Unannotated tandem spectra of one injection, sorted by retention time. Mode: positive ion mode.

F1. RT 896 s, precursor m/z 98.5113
77.9983 : 6%, 86.0044 : 7%, 87.0035 : 96%, 95.0112 : 7%, 96.0087 : 100%

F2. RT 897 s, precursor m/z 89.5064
77.9994 : 10%, 86.0057 : 10%, 87.0035 : 100%

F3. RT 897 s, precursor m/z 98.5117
77.9987 : 9%, 86.0061 : 7%, 87.0035 : 100%, 90.9472 : 6%, 96.0089 : 52%, 97.0093 : 4%

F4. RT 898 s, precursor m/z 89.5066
77.9983 : 11%, 79.0177 : 5%, 87.0035 : 100%

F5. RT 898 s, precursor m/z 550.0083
115.9602 : 13%, 133.9691 : 21%, 151.9818 : 6%, 496.4762 : 5%, 508.0164 : 5%, 517.4736 : 5%, 525.9907 : 9%, 526.4744 : 5%, 526.9948 : 83%, 527.5004 : 17%, 528.4852 : 6%, 536.9944 : 6%, 537.4933 : 8%, 538.5024 : 100%, 538.9911 : 7%, 539.0222 : 10%, 539.5028 : 11%

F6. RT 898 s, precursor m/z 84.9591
84.9601 : 100%

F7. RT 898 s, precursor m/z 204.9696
84.9571 : 44%, 89.9609 : 16%, 97.9675 : 18%, 128.9486 : 27%, 132.9678 : 20%, 133.9885 : 29%, 143.9950 : 22%, 146.9605 : 31%, 158.9825 : 64%, 162.9800 : 21%, 163.9368 : 38%, 176.9987 : 14%, 179.1055 : 20%, 179.9615 : 15%, 180.9799 : 31%, 181.9479 : 100%, 185.0208 : 14%, 198.9979 : 18%

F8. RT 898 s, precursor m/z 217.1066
88.9654 : 8%, 111.8692 : 9%, 132.9695 : 8%, 133.9274 : 9%, 134.9015 : 8%, 134.9307 : 8%, 134.9538 : 32%, 151.9362 : 10%, 173.9847 : 15%, 174.9534 : 13%, 176.9346 : 15%, 177.0036 : 12%, 177.9796 : 12%, 194.9605 : 16%, 195.0185 : 21%, 196.9541 : 23%, 215.0902 : 14%, 217.1039 : 100%

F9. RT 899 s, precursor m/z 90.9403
77.9981 : 11%, 87.0042 : 100%

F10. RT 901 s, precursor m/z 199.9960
88.9527 : 15%, 90.9463 : 18%, 114.9731 : 57%, 115.9776 : 23%, 117.9335 : 20%, 128.9502 : 89%, 131.9738 : 18%, 133.9934 : 19%, 135.9456 : 28%, 146.9614 : 69%, 149.9816 : 22%, 153.9560 : 26%, 156.9643 : 15%, 158.9605 : 100%, 176.0151 : 21%, 176.9739 : 91%, 177.9778 : 28%, 195.9677 : 17%

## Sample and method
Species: Mus musculus
MS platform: Bruker impact HD (Q-TOF)
Preparation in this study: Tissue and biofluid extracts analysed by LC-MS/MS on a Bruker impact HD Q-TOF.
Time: embryonic day 17.5
Dataset: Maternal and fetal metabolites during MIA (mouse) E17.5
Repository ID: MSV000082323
